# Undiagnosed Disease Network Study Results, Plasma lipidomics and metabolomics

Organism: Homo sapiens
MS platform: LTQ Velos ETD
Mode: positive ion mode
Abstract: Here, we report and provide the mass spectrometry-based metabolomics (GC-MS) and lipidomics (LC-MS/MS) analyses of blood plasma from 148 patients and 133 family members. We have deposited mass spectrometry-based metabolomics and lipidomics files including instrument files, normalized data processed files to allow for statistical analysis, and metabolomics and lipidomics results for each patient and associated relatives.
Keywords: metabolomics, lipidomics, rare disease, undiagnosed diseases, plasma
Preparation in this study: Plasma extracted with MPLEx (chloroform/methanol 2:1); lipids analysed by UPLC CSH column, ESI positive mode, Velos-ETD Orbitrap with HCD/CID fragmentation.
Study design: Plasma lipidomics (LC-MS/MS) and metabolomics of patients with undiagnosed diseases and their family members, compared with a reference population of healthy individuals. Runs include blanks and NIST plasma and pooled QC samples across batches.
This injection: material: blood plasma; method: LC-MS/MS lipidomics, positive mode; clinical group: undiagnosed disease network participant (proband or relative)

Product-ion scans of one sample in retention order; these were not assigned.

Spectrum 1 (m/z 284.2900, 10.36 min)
• 109.060 ... 84
• 137.123 ... 77
• 152.103 ... 95
• 153.963 ... 79
• 157.068 ... 124
• 185.141 ... 74
• 194.076 ... 192
• 196.058 ... 128
• 209.095 ... 153
• 224.183 ... 150
• 225.068 ... 90
• 226.217 ... 301
• 242.271 ... 94
• 248.154 ... 79
• 249.296 ... 184
• 256.238 ... 110
• 266.139 ... 1000
• 266.977 ... 287

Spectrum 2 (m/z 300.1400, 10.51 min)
• 112.917 ... 72
• 124.054 ... 75
• 165.111 ... 47
• 180.098 ... 135
• 205.171 ... 77
• 208.152 ... 58
• 212.249 ... 217
• 228.291 ... 75
• 229.162 ... 96
• 239.917 ... 265
• 241.239 ... 157
• 245.284 ... 62
• 252.103 ... 154
• 256.031 ... 51
• 265.259 ... 261
• 282.279 ... 1000
• 283.129 ... 689
• 291.733 ... 203

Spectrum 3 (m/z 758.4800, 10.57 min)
• 120.966 ... 97
• 149.045 ... 70
• 184.073 ... 1000
• 221.086 ... 63
• 281.051 ... 111
• 299.062 ... 105
• 341.017 ... 87
• 355.072 ... 69
• 357.147 ... 52
• 374.208 ... 171
• 385.274 ... 104
• 407.255 ... 119
• 415.036 ... 72
• 429.089 ... 57
• 505.233 ... 291
• 575.428 ... 646
• 699.419 ... 419
• 699.911 ... 75

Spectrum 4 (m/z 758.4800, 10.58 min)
• 184.052 ... 113
• 280.888 ... 146
• 374.091 ... 205
• 429.046 ... 80
• 494.365 ... 39
• 503.023 ... 142
• 504.105 ... 40
• 505.087 ... 699
• 526.267 ... 35
• 630.274 ... 40
• 673.102 ... 136
• 699.360 ... 1000
• 700.683 ... 111
• 701.646 ... 42
• 721.752 ... 39
• 739.605 ... 39
• 740.462 ... 234
• 741.452 ... 147

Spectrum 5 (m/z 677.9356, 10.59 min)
• 184.073 ... 1000
• 328.834 ... 145
• 343.132 ... 127
• 357.148 ... 115
• 357.439 ... 91
• 358.149 ... 31
• 371.163 ... 108
• 376.455 ... 586

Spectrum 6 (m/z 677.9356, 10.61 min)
• 183.992 ... 740
• 357.285 ... 84
• 358.361 ... 1000
• 359.392 ... 60
• 371.150 ... 96
• 376.383 ... 107
• 393.163 ... 42
• 559.291 ... 34
• 593.012 ... 136
• 603.393 ... 38
• 617.367 ... 104
• 618.282 ... 37
• 619.407 ... 67
• 620.388 ... 33
• 631.438 ... 37
• 659.526 ... 115
• 660.455 ... 186
• 661.408 ... 427

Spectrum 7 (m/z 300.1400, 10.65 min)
• 69.093 ... 79
• 137.989 ... 175
• 153.006 ... 71
• 184.118 ... 193
• 194.085 ... 70
• 198.183 ... 207
• 199.926 ... 123
• 216.008 ... 67
• 223.269 ... 71
• 226.256 ... 113
• 227.275 ... 139
• 236.098 ... 104
• 240.165 ... 191
• 242.105 ... 189
• 253.970 ... 295
• 264.044 ... 159
• 265.204 ... 159
• 283.261 ... 1000

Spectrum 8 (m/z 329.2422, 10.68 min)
• 123.082 ... 276
• 136.849 ... 343
• 138.125 ... 199
• 167.109 ... 196
• 181.049 ... 538
• 183.032 ... 313
• 186.015 ... 615
• 187.136 ... 364
• 197.103 ... 687
• 206.009 ... 154
• 225.222 ... 148
• 237.033 ... 221
• 250.828 ... 380
• 252.908 ... 442
• 255.083 ... 798
• 283.171 ... 245
• 287.265 ... 180
• 311.140 ... 1000

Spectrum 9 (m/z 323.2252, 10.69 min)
• 123.129 ... 102
• 137.153 ... 90
• 175.131 ... 81
• 177.193 ... 49
• 193.220 ... 83
• 195.103 ... 123
• 209.145 ... 162
• 235.253 ... 130
• 261.149 ... 44
• 262.189 ... 59
• 263.213 ... 293
• 264.062 ... 43
• 265.274 ... 120
• 277.237 ... 138
• 281.244 ... 45
• 304.256 ... 68
• 305.257 ... 1000
• 306.242 ... 87

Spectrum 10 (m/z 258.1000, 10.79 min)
• 129.004 ... 47
• 137.149 ... 52
• 145.027 ... 105
• 158.099 ... 36
• 167.871 ... 58
• 175.088 ... 52
• 186.152 ... 105
• 187.113 ... 38
• 198.103 ... 161
• 212.172 ... 96
• 213.156 ... 42
• 214.197 ... 68
• 216.109 ... 64
• 217.062 ... 41
• 226.179 ... 39
• 229.162 ... 45
• 240.298 ... 550
• 241.125 ... 1000

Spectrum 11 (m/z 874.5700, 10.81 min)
• 239.150 ... 89
• 483.242 ... 96
• 488.390 ... 81
• 569.093 ... 95
• 590.056 ... 96
• 662.366 ... 86
• 700.324 ... 101
• 739.331 ... 169
• 776.662 ... 155
• 789.309 ... 1000
• 790.289 ... 258
• 814.647 ... 115
• 815.544 ... 258
• 832.464 ... 145
• 838.454 ... 134
• 855.721 ... 138
• 856.555 ... 586
• 857.612 ... 267

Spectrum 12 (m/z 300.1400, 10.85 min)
• 112.138 ... 89
• 114.026 ... 182
• 128.032 ... 78
• 153.152 ... 69
• 154.155 ... 74
• 156.171 ... 91
• 199.138 ... 153
• 212.092 ... 77
• 218.114 ... 90
• 226.242 ... 72
• 236.136 ... 133
• 239.138 ... 73
• 240.264 ... 145
• 254.272 ... 180
• 257.865 ... 68
• 264.948 ... 94
• 282.225 ... 467
• 283.090 ... 1000

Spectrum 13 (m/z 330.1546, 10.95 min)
• 99.001 ... 35
• 118.992 ... 36
• 145.126 ... 61
• 186.088 ... 232
• 187.130 ... 74
• 196.992 ... 36
• 207.030 ... 1000
• 241.115 ... 39
• 252.872 ... 57
• 258.196 ... 80
• 266.733 ... 80
• 268.239 ... 297
• 269.305 ... 231
• 270.936 ... 46
• 272.248 ... 169
• 311.348 ... 115
• 312.230 ... 353
• 313.195 ... 247

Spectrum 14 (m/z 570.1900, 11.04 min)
• 371.126 ... 115
• 372.077 ... 56
• 373.015 ... 265
• 477.314 ... 50
• 520.978 ... 1000
• 552.287 ... 33
• 553.396 ... 106

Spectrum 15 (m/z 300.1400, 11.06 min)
• 93.094 ... 118
• 127.034 ... 180
• 159.069 ... 121
• 169.993 ... 104
• 186.012 ... 61
• 199.926 ... 69
• 208.179 ... 151
• 214.237 ... 187
• 225.131 ... 202
• 236.278 ... 229
• 240.250 ... 114
• 253.305 ... 121
• 254.230 ... 120
• 255.038 ... 137
• 263.775 ... 96
• 265.039 ... 131
• 282.282 ... 597
• 283.241 ... 1000

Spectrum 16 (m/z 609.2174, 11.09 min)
• 363.267 ... 115
• 405.354 ... 101
• 419.310 ... 95
• 449.329 ... 102
• 473.062 ... 193
• 489.316 ... 140
• 522.517 ... 99
• 523.581 ... 238
• 524.911 ... 103
• 533.207 ... 99
• 545.974 ... 130
• 549.301 ... 342
• 551.323 ... 171
• 573.592 ... 219
• 577.382 ... 141
• 590.751 ... 402
• 591.481 ... 1000
• 592.557 ... 633

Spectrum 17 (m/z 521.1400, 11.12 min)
• 280.989 ... 196
• 282.060 ... 100
• 282.988 ... 289
• 298.992 ... 64
• 301.007 ... 68
• 416.980 ... 44
• 461.289 ... 42
• 502.390 ... 113
• 503.462 ... 129
• 505.002 ... 1000

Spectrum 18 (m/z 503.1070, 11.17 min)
• 147.066 ... 297
• 149.045 ... 1000
• 167.056 ... 113
• 221.084 ... 267
• 239.095 ... 67
• 264.268 ... 33
• 281.051 ... 890
• 299.062 ... 617
• 326.966 ... 304
• 341.018 ... 218
• 344.977 ... 373
• 359.029 ... 149
• 415.037 ... 579

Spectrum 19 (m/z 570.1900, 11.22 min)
• 197.231 ... 34
• 338.220 ... 182
• 339.328 ... 383
• 340.308 ... 102
• 371.143 ... 96
• 373.068 ... 84
• 430.342 ... 81
• 431.442 ... 140
• 432.373 ... 39
• 459.405 ... 41
• 476.380 ... 259
• 477.340 ... 1000
• 478.354 ... 512
• 521.104 ... 288
• 551.335 ... 110
• 552.374 ... 90
• 553.412 ... 112

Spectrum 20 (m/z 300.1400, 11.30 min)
• 70.047 ... 39
• 96.010 ... 58
• 158.992 ... 39
• 165.024 ... 37
• 185.939 ... 35
• 200.207 ... 72
• 211.234 ... 61
• 226.252 ... 151
• 228.223 ... 90
• 234.282 ... 107
• 240.146 ... 197
• 241.084 ... 57
• 256.088 ... 112
• 264.109 ... 77
• 265.237 ... 139
• 281.181 ... 54
• 282.164 ... 395
• 283.214 ... 1000

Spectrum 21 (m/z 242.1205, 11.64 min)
• 98.054 ... 39
• 123.966 ... 96
• 126.047 ... 71
• 136.975 ... 44
• 141.981 ... 43
• 154.119 ... 63
• 155.075 ... 43
• 181.190 ... 145
• 182.073 ... 604
• 183.147 ... 210
• 196.228 ... 157
• 198.216 ... 161
• 200.079 ... 183
• 206.147 ... 61
• 209.245 ... 48
• 223.239 ... 306
• 224.112 ... 1000
• 225.081 ... 413

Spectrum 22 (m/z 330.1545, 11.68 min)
• 73.083 ... 54
• 145.075 ... 107
• 164.829 ... 46
• 183.057 ... 53
• 186.093 ... 231
• 187.070 ... 47
• 207.066 ... 1000
• 245.009 ... 48
• 253.240 ... 52
• 254.082 ... 48
• 256.101 ... 50
• 258.101 ... 80
• 268.216 ... 122
• 269.173 ... 103
• 272.162 ... 62
• 311.213 ... 52
• 312.141 ... 127
• 313.101 ... 251

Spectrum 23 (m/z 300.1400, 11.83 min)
• 81.006 ... 78
• 92.986 ... 82
• 97.091 ... 104
• 102.040 ... 230
• 106.141 ... 146
• 168.093 ... 164
• 169.187 ... 275
• 177.159 ... 337
• 199.092 ... 92
• 208.265 ... 76
• 214.252 ... 102
• 239.138 ... 103
• 240.133 ... 193
• 254.229 ... 296
• 258.146 ... 78
• 264.021 ... 82
• 282.116 ... 966
• 283.149 ... 1000

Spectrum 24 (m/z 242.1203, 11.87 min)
• 74.104 ... 80
• 81.091 ... 149
• 123.046 ... 211
• 157.154 ... 143
• 160.086 ... 81
• 172.205 ... 134
• 178.965 ... 136
• 179.904 ... 138
• 182.071 ... 639
• 183.046 ... 571
• 196.093 ... 137
• 199.107 ... 332
• 199.902 ... 124
• 200.994 ... 85
• 212.083 ... 116
• 215.104 ... 156
• 224.030 ... 839
• 225.198 ... 1000

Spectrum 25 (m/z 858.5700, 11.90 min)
• 702.542 ... 286
• 721.967 ... 465
• 737.520 ... 225
• 755.524 ... 249
• 765.874 ... 234
• 773.106 ... 704
• 773.867 ... 516
• 795.474 ... 385
• 798.428 ... 348
• 799.594 ... 387
• 801.143 ... 236
• 802.457 ... 1000
• 804.652 ... 289
• 815.372 ... 305
• 822.072 ... 376
• 823.676 ... 261
• 840.357 ... 505
• 841.498 ... 362

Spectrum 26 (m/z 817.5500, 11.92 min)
• 219.076 ... 106
• 575.542 ... 89
• 576.165 ... 1000
• 631.303 ... 108
• 632.215 ... 896
• 688.241 ... 154
• 800.570 ... 40

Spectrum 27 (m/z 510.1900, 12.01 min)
• 237.080 ... 1000
• 238.080 ... 354
• 239.076 ... 800
• 313.096 ... 33

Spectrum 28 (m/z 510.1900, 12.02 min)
• 237.059 ... 170
• 238.076 ... 61
• 239.056 ... 161
• 460.282 ... 65
• 461.106 ... 1000

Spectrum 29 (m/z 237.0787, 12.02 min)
• 104.049 ... 1000
• 105.058 ... 140
• 111.151 ... 54
• 121.049 ... 42
• 132.041 ... 34
• 159.093 ... 58
• 166.214 ... 35
• 171.112 ... 62
• 177.126 ... 47
• 178.060 ... 47
• 179.201 ... 128
• 191.196 ... 65
• 201.020 ... 51
• 209.262 ... 77
• 209.916 ... 63
• 218.087 ... 254
• 219.225 ... 708
• 220.257 ... 85

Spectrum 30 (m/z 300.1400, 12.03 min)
• 111.058 ... 64
• 140.979 ... 84
• 144.140 ... 50
• 147.993 ... 48
• 167.916 ... 68
• 175.001 ... 53
• 196.917 ... 82
• 227.065 ... 78
• 238.225 ... 58
• 240.053 ... 111
• 244.157 ... 56
• 254.157 ... 64
• 265.203 ... 64
• 268.251 ... 108
• 269.210 ... 64
• 272.197 ... 89
• 282.063 ... 587
• 283.186 ... 1000

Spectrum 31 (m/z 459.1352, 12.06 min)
• 149.045 ... 47
• 163.061 ... 186
• 181.071 ... 38
• 221.085 ... 114
• 237.080 ... 1000
• 239.095 ... 33
• 281.051 ... 56
• 285.010 ... 39
• 299.062 ... 37
• 355.070 ... 114

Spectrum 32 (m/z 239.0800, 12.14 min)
• 81.055 ... 77
• 83.105 ... 72
• 89.073 ... 118
• 113.025 ... 57
• 123.002 ... 116
• 133.111 ... 402
• 137.110 ... 47
• 143.143 ... 73
• 147.120 ... 52
• 151.068 ... 226
• 158.989 ... 52
• 169.194 ... 71
• 177.140 ... 110
• 180.147 ... 60
• 181.133 ... 205
• 203.172 ... 76
• 211.119 ... 128
• 221.054 ... 1000

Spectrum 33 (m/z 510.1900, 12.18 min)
• 237.073 ... 163
• 238.135 ... 63
• 239.042 ... 149
• 461.057 ... 1000

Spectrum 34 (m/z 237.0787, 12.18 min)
• 104.034 ... 371
• 104.998 ... 89
• 111.123 ... 52
• 121.102 ... 40
• 125.129 ... 79
• 140.000 ... 34
• 158.998 ... 112
• 161.142 ... 60
• 162.075 ... 104
• 165.191 ... 38
• 171.957 ... 40
• 179.058 ... 436
• 205.054 ... 61
• 206.929 ... 52
• 209.221 ... 35
• 218.278 ... 74
• 219.143 ... 1000
• 219.839 ... 151

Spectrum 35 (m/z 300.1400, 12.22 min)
• 168.201 ... 82
• 177.176 ... 70
• 186.163 ... 65
• 199.246 ... 112
• 200.107 ... 84
• 210.267 ... 59
• 212.224 ... 115
• 226.136 ... 162
• 232.262 ... 59
• 236.266 ... 89
• 240.023 ... 73
• 240.966 ... 80
• 242.031 ... 185
• 255.215 ... 117
• 257.884 ... 99
• 282.179 ... 698
• 283.087 ... 1000
• 284.008 ... 131

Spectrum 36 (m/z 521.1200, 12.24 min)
• 95.085 ... 140
• 107.967 ... 130
• 184.072 ... 214
• 186.913 ... 127
• 223.065 ... 150
• 264.270 ... 511
• 265.272 ... 166
• 280.263 ... 163
• 281.050 ... 150
• 348.362 ... 921
• 349.363 ... 323
• 357.147 ... 1000
• 366.371 ... 421
• 385.176 ... 251
• 461.362 ... 127
• 502.364 ... 256
• 502.500 ... 573
• 503.504 ... 190

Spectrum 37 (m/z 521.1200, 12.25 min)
• 222.994 ... 353
• 264.274 ... 120
• 280.970 ... 719
• 297.034 ... 254
• 298.979 ... 346
• 357.089 ... 106
• 366.348 ... 124
• 367.354 ... 100
• 433.308 ... 65
• 461.276 ... 106
• 463.101 ... 88
• 464.867 ... 80
• 485.526 ... 55
• 489.069 ... 57
• 501.730 ... 58
• 502.371 ... 988
• 503.233 ... 1000
• 504.217 ... 240

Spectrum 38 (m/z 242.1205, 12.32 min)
• 108.040 ... 59
• 125.167 ... 76
• 128.018 ... 93
• 142.092 ... 110
• 145.046 ... 68
• 162.035 ... 129
• 181.187 ... 200
• 182.066 ... 570
• 183.091 ... 191
• 189.055 ... 47
• 195.975 ... 170
• 200.139 ... 190
• 201.257 ... 85
• 206.183 ... 47
• 207.035 ... 100
• 214.172 ... 86
• 224.180 ... 1000
• 225.175 ... 236

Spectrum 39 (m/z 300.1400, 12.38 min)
• 90.101 ... 70
• 185.064 ... 69
• 185.934 ... 176
• 198.176 ... 167
• 205.237 ... 153
• 215.025 ... 121
• 217.059 ... 297
• 223.131 ... 79
• 240.251 ... 365
• 244.194 ... 363
• 254.212 ... 148
• 259.880 ... 232
• 262.289 ... 85
• 265.170 ... 91
• 270.026 ... 102
• 282.266 ... 147
• 283.034 ... 1000
• 283.688 ... 248

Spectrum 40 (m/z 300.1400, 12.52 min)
• 123.983 ... 99
• 162.107 ... 68
• 165.008 ... 71
• 168.090 ... 83
• 181.050 ... 97
• 198.209 ... 107
• 199.175 ... 63
• 200.138 ... 98
• 207.037 ... 114
• 212.102 ... 72
• 230.259 ... 109
• 242.072 ... 74
• 247.206 ... 99
• 258.963 ... 191
• 262.996 ... 141
• 264.928 ... 238
• 282.253 ... 1000
• 283.205 ... 936

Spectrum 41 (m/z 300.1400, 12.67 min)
• 127.001 ... 135
• 129.001 ... 49
• 134.907 ... 45
• 183.226 ... 87
• 211.907 ... 87
• 227.246 ... 108
• 239.963 ... 127
• 240.842 ... 78
• 247.015 ... 83
• 252.093 ... 94
• 254.130 ... 122
• 258.290 ... 92
• 264.184 ... 54
• 265.262 ... 90
• 270.018 ... 134
• 271.782 ... 49
• 282.176 ... 613
• 283.180 ... 1000

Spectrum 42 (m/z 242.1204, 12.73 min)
• 80.994 ... 58
• 110.967 ... 54
• 124.928 ... 70
• 127.836 ... 92
• 137.155 ... 89
• 142.039 ... 113
• 170.006 ... 77
• 179.155 ... 80
• 181.205 ... 97
• 182.033 ... 599
• 196.050 ... 175
• 197.191 ... 42
• 200.168 ... 116
• 201.122 ... 103
• 212.124 ... 68
• 213.099 ... 66
• 224.126 ... 1000
• 225.217 ... 292

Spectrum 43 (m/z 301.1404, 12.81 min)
• 99.048 ... 41
• 123.044 ... 35
• 133.018 ... 38
• 159.123 ... 72
• 165.113 ... 36
• 173.186 ... 40
• 187.186 ... 43
• 213.267 ... 32
• 240.180 ... 1000
• 240.999 ... 98
• 243.152 ... 52
• 255.181 ... 95
• 270.156 ... 75
• 283.120 ... 311
• 284.147 ... 152

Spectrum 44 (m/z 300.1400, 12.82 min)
• 101.016 ... 84
• 125.089 ... 33
• 142.017 ... 51
• 157.035 ... 32
• 162.892 ... 77
• 168.009 ... 118
• 184.119 ... 90
• 210.086 ... 70
• 219.811 ... 67
• 224.080 ... 93
• 240.158 ... 139
• 247.254 ... 54
• 257.100 ... 29
• 266.254 ... 39
• 272.094 ... 36
• 282.172 ... 827
• 283.082 ... 746
• 300.137 ... 1000

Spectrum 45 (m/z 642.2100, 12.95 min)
• 149.046 ... 57
• 221.083 ... 54
• 223.064 ... 161
• 237.080 ... 505
• 267.000 ... 152
• 281.051 ... 263
• 285.009 ... 160
• 299.063 ... 108
• 328.839 ... 49
• 341.018 ... 196
• 355.070 ... 1000
• 357.360 ... 42
• 358.897 ... 39
• 359.028 ... 106
• 374.913 ... 42
• 444.169 ... 46
• 529.839 ... 44
• 624.428 ... 46

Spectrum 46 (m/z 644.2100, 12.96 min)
• 97.012 ... 144
• 102.983 ... 158
• 121.041 ... 133
• 124.868 ... 135
• 237.079 ... 615
• 239.075 ... 203
• 286.009 ... 193
• 341.015 ... 183
• 343.012 ... 222
• 355.071 ... 465
• 356.068 ... 382
• 357.068 ... 1000
• 367.827 ... 146
• 386.364 ... 142
• 576.900 ... 178
• 599.030 ... 136
• 605.498 ... 143
• 611.636 ... 146

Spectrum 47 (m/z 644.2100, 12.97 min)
• 223.037 ... 84
• 224.079 ... 34
• 225.022 ... 59
• 355.066 ... 190
• 356.027 ... 147
• 357.065 ... 271
• 371.095 ... 243
• 372.118 ... 171
• 373.045 ... 382
• 445.164 ... 69
• 446.100 ... 55
• 447.125 ... 218
• 578.992 ... 91
• 593.070 ... 46
• 594.423 ... 258
• 595.104 ... 1000
• 609.075 ... 205
• 627.523 ... 42

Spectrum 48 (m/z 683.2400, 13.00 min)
• 323.170 ... 240
• 357.147 ... 272
• 371.238 ... 271
• 439.358 ... 256
• 450.311 ... 461
• 493.206 ... 302
• 494.388 ... 192
• 551.460 ... 364
• 598.138 ... 899
• 599.029 ... 370
• 623.431 ... 405
• 625.349 ... 615
• 627.401 ... 218
• 639.910 ... 201
• 648.706 ... 192
• 664.785 ... 604
• 665.548 ... 1000
• 666.540 ... 365

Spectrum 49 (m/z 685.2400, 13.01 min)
• 311.065 ... 95
• 401.155 ... 71
• 423.291 ... 100
• 429.116 ... 97
• 430.018 ... 203
• 459.232 ... 201
• 511.479 ... 72
• 569.394 ... 73
• 570.418 ... 167
• 600.029 ... 242
• 600.945 ... 94
• 620.641 ... 80
• 625.077 ... 201
• 627.679 ... 218
• 656.367 ... 101
• 666.300 ... 115
• 667.533 ... 907
• 668.496 ... 1000

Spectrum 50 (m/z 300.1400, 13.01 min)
• 110.021 ... 58
• 123.935 ... 40
• 141.088 ... 55
• 164.921 ... 45
• 169.069 ... 124
• 211.248 ... 65
• 212.174 ... 45
• 214.876 ... 78
• 240.196 ... 331
• 241.109 ... 124
• 244.239 ... 108
• 246.119 ... 63
• 247.215 ... 148
• 259.053 ... 206
• 266.301 ... 77
• 273.177 ... 42
• 282.236 ... 696
• 283.190 ... 1000

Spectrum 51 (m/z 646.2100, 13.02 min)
• 222.824 ... 100
• 225.077 ... 110
• 356.050 ... 87
• 357.028 ... 226
• 358.164 ... 175
• 359.036 ... 112
• 372.184 ... 172
• 373.101 ... 377
• 374.167 ... 167
• 375.116 ... 191
• 447.078 ... 126
• 449.077 ... 199
• 594.858 ... 95
• 596.308 ... 198
• 597.188 ... 1000
• 611.158 ... 240
• 628.599 ... 97
• 629.560 ... 188

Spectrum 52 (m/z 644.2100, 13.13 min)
• 207.040 ... 76
• 223.046 ... 137
• 224.998 ... 67
• 355.092 ... 251
• 356.120 ... 290
• 357.069 ... 272
• 371.179 ... 222
• 372.113 ... 122
• 373.049 ... 471
• 446.115 ... 128
• 447.021 ... 162
• 559.002 ... 126
• 581.352 ... 59
• 593.944 ... 167
• 595.100 ... 1000
• 609.282 ... 258
• 625.929 ... 72
• 626.928 ... 106

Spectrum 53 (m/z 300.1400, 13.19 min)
• 101.018 ... 146
• 116.082 ... 81
• 168.078 ... 235
• 172.224 ... 165
• 212.056 ... 82
• 214.992 ... 207
• 221.152 ... 118
• 223.100 ... 66
• 240.007 ... 99
• 253.202 ... 67
• 254.254 ... 71
• 256.007 ... 75
• 258.169 ... 143
• 264.109 ... 74
• 265.272 ... 263
• 272.258 ... 82
• 282.140 ... 1000
• 283.157 ... 953

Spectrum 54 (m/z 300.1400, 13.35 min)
• 81.024 ... 259
• 111.079 ... 141
• 140.830 ... 99
• 171.025 ... 186
• 200.177 ... 268
• 209.018 ... 188
• 212.086 ... 105
• 223.183 ... 96
• 228.133 ... 91
• 240.221 ... 238
• 252.948 ... 116
• 254.111 ... 292
• 255.270 ... 287
• 258.998 ... 190
• 264.122 ... 314
• 265.201 ... 154
• 282.129 ... 643
• 283.260 ... 1000

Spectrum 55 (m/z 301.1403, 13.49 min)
• 152.860 ... 44
• 159.057 ... 88
• 163.079 ... 35
• 170.917 ... 45
• 173.203 ... 41
• 213.154 ... 52
• 240.264 ... 1000
• 241.134 ... 48
• 243.179 ... 51
• 245.254 ... 237
• 255.212 ... 134
• 273.128 ... 33
• 283.188 ... 319
• 284.285 ... 72
• 286.328 ... 50

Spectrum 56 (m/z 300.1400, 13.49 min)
• 90.077 ... 76
• 95.049 ... 96
• 106.071 ... 71
• 110.982 ... 101
• 113.977 ... 176
• 139.099 ... 178
• 140.072 ... 66
• 142.944 ... 96
• 164.199 ... 80
• 200.246 ... 302
• 225.284 ... 87
• 227.070 ... 77
• 240.192 ... 397
• 243.196 ... 62
• 264.065 ... 89
• 265.281 ... 161
• 282.314 ... 947
• 283.183 ... 1000

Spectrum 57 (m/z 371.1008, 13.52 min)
• 149.045 ... 62
• 266.999 ... 566
• 268.979 ... 35
• 281.052 ... 101
• 285.010 ... 1000
• 299.062 ... 62
• 339.040 ... 39
• 355.070 ... 901

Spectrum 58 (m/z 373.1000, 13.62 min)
• 122.069 ... 34
• 149.047 ... 34
• 170.934 ... 39
• 188.171 ... 30
• 233.967 ... 32
• 253.099 ... 32
• 266.999 ... 103
• 267.998 ... 71
• 268.996 ... 409
• 283.049 ... 64
• 285.010 ... 215
• 286.010 ... 123
• 287.007 ... 788
• 288.080 ... 30
• 301.062 ... 43
• 334.220 ... 33
• 346.351 ... 32
• 357.068 ... 1000

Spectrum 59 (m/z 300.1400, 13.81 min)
• 139.031 ... 81
• 147.023 ... 107
• 158.143 ... 169
• 167.028 ... 111
• 179.180 ... 83
• 191.153 ... 71
• 197.023 ... 112
• 206.932 ... 102
• 220.242 ... 241
• 229.170 ... 161
• 230.028 ... 133
• 254.194 ... 249
• 264.204 ... 348
• 265.166 ... 84
• 281.259 ... 210
• 282.156 ... 1000
• 283.207 ... 604
• 298.163 ... 109

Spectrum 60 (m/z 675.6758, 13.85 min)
• 184.073 ... 1000
• 185.077 ... 290
• 186.078 ... 120

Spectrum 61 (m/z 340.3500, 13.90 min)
• 256.292 ... 45
• 305.334 ... 501
• 322.335 ... 115
• 323.354 ... 1000

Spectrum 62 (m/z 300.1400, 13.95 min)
• 137.049 ... 73
• 147.110 ... 135
• 152.959 ... 60
• 155.100 ... 79
• 160.148 ... 104
• 168.025 ... 90
• 180.173 ... 59
• 181.016 ... 51
• 186.094 ... 49
• 198.974 ... 176
• 212.183 ... 47
• 238.246 ... 83
• 241.109 ... 121
• 254.290 ... 133
• 256.218 ... 63
• 265.288 ... 216
• 282.088 ... 694
• 283.201 ... 1000

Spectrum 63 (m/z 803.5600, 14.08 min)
• 184.073 ... 91
• 219.174 ... 1000
• 220.178 ... 783
• 221.181 ... 186

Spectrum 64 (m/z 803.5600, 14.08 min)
• 202.996 ... 58
• 204.041 ... 47
• 219.071 ... 1000
• 220.062 ... 852
• 221.041 ... 184
• 729.461 ... 31
• 730.393 ... 84
• 784.741 ... 41
• 785.614 ... 120
• 786.361 ... 304

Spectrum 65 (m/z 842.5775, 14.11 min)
• 336.122 ... 254
• 364.207 ... 108
• 585.265 ... 272
• 588.090 ... 296
• 599.040 ... 443
• 621.239 ... 108
• 630.522 ... 377
• 650.988 ... 142
• 666.513 ... 483
• 739.193 ... 133
• 756.890 ... 312
• 757.824 ... 1000
• 760.287 ... 92
• 783.567 ... 252
• 784.620 ... 321
• 787.462 ... 51
• 800.597 ... 130
• 824.503 ... 351

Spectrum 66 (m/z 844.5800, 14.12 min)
• 264.221 ... 59
• 369.090 ... 48
• 502.444 ... 123
• 504.499 ... 31
• 520.426 ... 80
• 585.991 ... 52
• 732.316 ... 105
• 758.794 ... 34
• 776.894 ... 39
• 784.829 ... 90
• 785.487 ... 328
• 786.431 ... 61
• 787.340 ... 92
• 788.310 ... 1000
• 826.708 ... 59

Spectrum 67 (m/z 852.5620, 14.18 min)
• 184.120 ... 153
• 405.251 ... 150
• 504.254 ... 325
• 709.362 ... 163
• 717.129 ... 152
• 721.437 ... 150
• 759.008 ... 162
• 765.475 ... 220
• 767.160 ... 698
• 768.167 ... 457
• 793.604 ... 431
• 795.200 ... 145
• 816.693 ... 168
• 819.009 ... 214
• 820.617 ... 206
• 833.926 ... 138
• 834.631 ... 541
• 835.428 ... 1000

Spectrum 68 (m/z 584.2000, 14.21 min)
• 237.055 ... 216
• 238.077 ... 78
• 239.069 ... 135
• 373.085 ... 52
• 534.156 ... 111
• 535.129 ... 1000

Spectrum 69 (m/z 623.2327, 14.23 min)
• 161.102 ... 36
• 313.288 ... 65
• 337.200 ... 271
• 339.206 ... 36
• 357.106 ... 34
• 379.788 ... 34
• 485.322 ... 50
• 493.400 ... 41
• 511.334 ... 139
• 537.781 ... 40
• 539.162 ... 45
• 563.286 ... 45
• 565.170 ... 45
• 567.226 ... 1000
• 605.403 ... 167
• 606.310 ... 85
• 607.091 ... 35
• 614.942 ... 56

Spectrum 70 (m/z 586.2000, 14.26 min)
• 237.020 ... 101
• 238.036 ... 82
• 238.992 ... 182
• 240.085 ... 47
• 241.003 ... 46
• 535.220 ... 31
• 536.271 ... 119
• 537.047 ... 1000

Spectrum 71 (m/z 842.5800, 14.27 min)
• 212.075 ... 86
• 505.765 ... 155
• 522.206 ... 129
• 656.704 ... 111
• 692.243 ... 100
• 702.544 ... 98
• 710.062 ... 84
• 730.426 ... 130
• 757.521 ... 1000
• 758.316 ... 113
• 768.531 ... 149
• 779.499 ... 109
• 780.786 ... 258
• 783.623 ... 455
• 798.265 ... 108
• 806.712 ... 218
• 824.657 ... 458
• 829.529 ... 156

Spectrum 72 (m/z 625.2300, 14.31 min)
• 199.199 ... 92
• 227.257 ... 105
• 321.232 ... 88
• 331.128 ... 142
• 337.386 ... 172
• 350.227 ... 88
• 367.374 ... 147
• 387.341 ... 1000
• 503.284 ... 96
• 534.637 ... 92
• 561.818 ... 88
• 564.351 ... 129
• 565.280 ... 190
• 568.316 ... 139
• 569.446 ... 210
• 606.678 ... 180
• 607.485 ... 182
• 616.038 ... 108

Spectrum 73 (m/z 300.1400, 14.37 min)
• 123.161 ... 52
• 127.006 ... 66
• 150.127 ... 52
• 153.010 ... 190
• 159.009 ... 69
• 168.184 ... 62
• 175.185 ... 103
• 204.222 ... 152
• 223.092 ... 59
• 232.041 ... 70
• 240.054 ... 196
• 242.077 ... 51
• 244.249 ... 109
• 254.185 ... 84
• 264.246 ... 136
• 265.176 ... 265
• 282.292 ... 1000
• 283.239 ... 406

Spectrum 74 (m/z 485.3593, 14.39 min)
• 219.083 ... 30
• 281.290 ... 33
• 302.287 ... 63
• 353.206 ... 39
• 355.220 ... 37
• 397.228 ... 46
• 400.154 ... 31
• 401.076 ... 98
• 424.920 ... 117
• 427.216 ... 73
• 443.052 ... 34
• 466.500 ... 44
• 467.316 ... 1000
• 468.274 ... 333
• 475.683 ... 40
